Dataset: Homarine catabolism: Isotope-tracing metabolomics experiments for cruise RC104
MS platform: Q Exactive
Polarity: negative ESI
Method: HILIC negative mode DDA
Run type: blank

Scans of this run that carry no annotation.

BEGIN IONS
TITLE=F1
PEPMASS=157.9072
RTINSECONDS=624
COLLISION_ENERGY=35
157.9073 72
92.0493 5
61.9871 100
END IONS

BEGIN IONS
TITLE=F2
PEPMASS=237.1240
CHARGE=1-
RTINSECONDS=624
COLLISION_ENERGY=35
237.1242 100
210.0778 3
193.1340 8
192.8313 3
176.1084 3
124.9105 3
124.1536 2
74.9261 2
66.0516 3
60.0556 2
END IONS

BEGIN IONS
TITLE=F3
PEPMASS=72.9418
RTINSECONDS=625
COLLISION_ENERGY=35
72.9419 100
66.7259 6
64.2456 6
57.8785 7
51.3857 6
END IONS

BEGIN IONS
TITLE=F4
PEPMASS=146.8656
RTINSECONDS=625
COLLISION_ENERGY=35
146.8657 100
134.9331 1
120.0554 1
105.0445 1
69.8862 1
65.0133 1
END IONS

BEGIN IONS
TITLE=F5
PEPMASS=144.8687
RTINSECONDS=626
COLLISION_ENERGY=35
144.8686 100
118.0399 6
103.0027 1
101.0595 3
83.0490 2
77.0132 1
72.9419 2
63.9330 1
END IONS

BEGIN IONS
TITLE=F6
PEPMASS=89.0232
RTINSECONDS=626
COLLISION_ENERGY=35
89.0232 100
87.0074 2
71.0126 2
54.0380 2
END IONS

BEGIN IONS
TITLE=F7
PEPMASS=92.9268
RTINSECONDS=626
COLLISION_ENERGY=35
92.9267 100
76.8789 1
73.0101 2
65.9973 1
65.0132 4
58.9719 1
END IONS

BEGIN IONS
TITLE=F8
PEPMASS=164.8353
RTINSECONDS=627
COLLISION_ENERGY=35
164.8354 100
149.0084 2
121.0283 6
82.0398 2
61.9870 1
END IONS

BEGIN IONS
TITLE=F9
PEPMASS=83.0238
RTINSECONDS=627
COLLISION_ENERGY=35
83.0238 100
75.9916 1
64.0793 1
END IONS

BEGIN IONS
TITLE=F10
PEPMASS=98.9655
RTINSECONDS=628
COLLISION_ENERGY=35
80.8981 61
76.9934 68
64.9500 75
60.9918 100
END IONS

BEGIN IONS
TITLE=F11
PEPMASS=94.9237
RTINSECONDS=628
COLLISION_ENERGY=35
94.9238 12
76.9688 100
END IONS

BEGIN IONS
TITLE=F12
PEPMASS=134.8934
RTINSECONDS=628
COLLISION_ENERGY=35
134.8935 100
99.9245 2
75.0074 2
END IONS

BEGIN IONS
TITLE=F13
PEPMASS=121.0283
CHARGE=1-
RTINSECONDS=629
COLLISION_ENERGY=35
121.0283 100
93.0332 50
76.0383 88
65.9973 33
63.0721 23
59.0373 23
58.9762 29
END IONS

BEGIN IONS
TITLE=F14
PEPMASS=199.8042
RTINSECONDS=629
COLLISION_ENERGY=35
199.8044 98
164.8352 89
162.8382 100
72.9419 2
65.0133 1
END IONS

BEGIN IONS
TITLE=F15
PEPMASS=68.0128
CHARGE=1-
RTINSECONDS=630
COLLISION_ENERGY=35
68.0129 100
63.0137 2
62.6639 2
58.4611 2
53.6953 2
50.0024 32
END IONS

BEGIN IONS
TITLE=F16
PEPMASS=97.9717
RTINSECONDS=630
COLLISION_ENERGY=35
97.9707 100
70.0286 55
END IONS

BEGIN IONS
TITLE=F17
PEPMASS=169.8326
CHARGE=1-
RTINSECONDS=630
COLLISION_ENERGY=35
169.8331 20
134.8642 100
132.8667 34
END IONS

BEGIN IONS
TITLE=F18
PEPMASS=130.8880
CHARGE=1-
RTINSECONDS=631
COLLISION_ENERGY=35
130.8882 100
89.0133 1
87.0439 1
65.0134 1
END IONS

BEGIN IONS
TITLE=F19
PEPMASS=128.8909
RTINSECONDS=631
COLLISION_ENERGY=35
128.8910 100
END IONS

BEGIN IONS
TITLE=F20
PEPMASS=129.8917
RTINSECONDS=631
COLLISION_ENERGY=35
129.8918 100
91.9907 1
65.0132 7
END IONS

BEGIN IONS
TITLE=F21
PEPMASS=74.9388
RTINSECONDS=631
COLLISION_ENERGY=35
74.9389 100
72.9919 63
59.9661 39
59.1185 16
57.5258 18
54.2836 17
53.1316 17
53.0648 18
52.7399 17
51.7155 18
50.2850 15
END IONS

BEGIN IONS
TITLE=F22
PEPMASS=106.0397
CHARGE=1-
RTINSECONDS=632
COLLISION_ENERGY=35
106.0398 100
72.9956 1
69.9130 1
65.0133 16
64.0180 12
59.9953 4
END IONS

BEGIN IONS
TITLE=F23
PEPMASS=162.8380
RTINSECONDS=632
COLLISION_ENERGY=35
162.8382 100
121.0509 2
119.0489 1
END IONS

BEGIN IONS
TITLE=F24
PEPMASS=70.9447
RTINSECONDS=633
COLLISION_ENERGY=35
70.9448 100
64.1065 5
62.0604 5
55.2320 5
50.6672 6
END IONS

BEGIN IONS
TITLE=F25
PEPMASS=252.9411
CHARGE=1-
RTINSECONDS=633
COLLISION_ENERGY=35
216.9642 27
214.9264 12
198.9536 100
168.9659 8
160.8493 7
135.9083 7
133.1094 6
132.0268 8
125.8682 7
79.9670 7
68.0243 6
END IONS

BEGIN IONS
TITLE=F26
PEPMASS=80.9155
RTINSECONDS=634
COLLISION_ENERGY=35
81.0445 1
80.9639 2
80.9155 100
END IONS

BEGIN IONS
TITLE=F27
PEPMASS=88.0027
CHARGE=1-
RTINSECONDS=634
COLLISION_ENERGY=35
88.0027 100
75.8942 11
70.9449 20
70.9425 12
END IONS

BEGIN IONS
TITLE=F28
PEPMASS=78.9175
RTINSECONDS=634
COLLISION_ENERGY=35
78.9176 100
END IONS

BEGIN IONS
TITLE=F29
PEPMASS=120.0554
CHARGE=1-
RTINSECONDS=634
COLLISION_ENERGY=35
120.0555 100
97.1326 4
79.0290 5
65.0134 7
61.9872 18
61.0795 3
57.0735 3
END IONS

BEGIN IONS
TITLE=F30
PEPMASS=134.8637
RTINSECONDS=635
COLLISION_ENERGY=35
134.8642 100
99.9246 2
75.0075 2
END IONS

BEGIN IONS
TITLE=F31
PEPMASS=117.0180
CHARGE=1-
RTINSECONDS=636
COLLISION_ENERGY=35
117.0181 21
99.9246 5
99.0075 9
90.0085 2
73.0282 100
69.9739 1
END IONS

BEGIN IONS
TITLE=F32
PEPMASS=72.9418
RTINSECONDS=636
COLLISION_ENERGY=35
72.9419 100
61.7771 4
61.7444 6
61.7365 5
61.6838 5
61.2668 5
53.0007 5
50.4383 5
END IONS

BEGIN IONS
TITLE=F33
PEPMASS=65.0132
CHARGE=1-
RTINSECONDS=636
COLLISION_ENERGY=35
65.0133 100
59.1344 1
53.8326 1
52.2300 2
END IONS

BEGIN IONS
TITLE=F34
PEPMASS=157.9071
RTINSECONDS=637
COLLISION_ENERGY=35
157.9073 69
114.0230 2
92.0493 5
61.9871 100
END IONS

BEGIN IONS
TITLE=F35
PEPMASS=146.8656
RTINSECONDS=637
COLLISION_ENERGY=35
146.8657 100
105.0446 1
105.0135 1
89.9980 1
85.0282 1
74.9389 1
65.0135 1
END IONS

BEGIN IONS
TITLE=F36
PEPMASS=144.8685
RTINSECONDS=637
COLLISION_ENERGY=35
144.8686 100
138.1695 1
118.0399 8
101.0595 5
88.0200 1
86.9977 1
83.0490 3
77.0133 1
74.9389 1
72.9418 2
END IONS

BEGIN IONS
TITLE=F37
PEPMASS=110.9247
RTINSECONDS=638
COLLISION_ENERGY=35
110.9248 100
83.0001 2
68.0129 3
58.0284 2
55.9090 2
END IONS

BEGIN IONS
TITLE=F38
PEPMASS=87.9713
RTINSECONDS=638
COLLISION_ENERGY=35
73.1767 100
63.9053 91
63.5046 90
53.4546 99
END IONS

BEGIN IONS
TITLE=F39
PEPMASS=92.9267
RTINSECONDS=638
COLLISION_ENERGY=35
92.9268 100
73.0071 2
65.9973 2
65.0133 3
61.0183 1
END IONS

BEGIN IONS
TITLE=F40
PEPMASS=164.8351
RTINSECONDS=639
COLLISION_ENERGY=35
164.8353 100
149.0079 1
121.0283 12
82.0398 2
75.0073 1
61.9870 1
END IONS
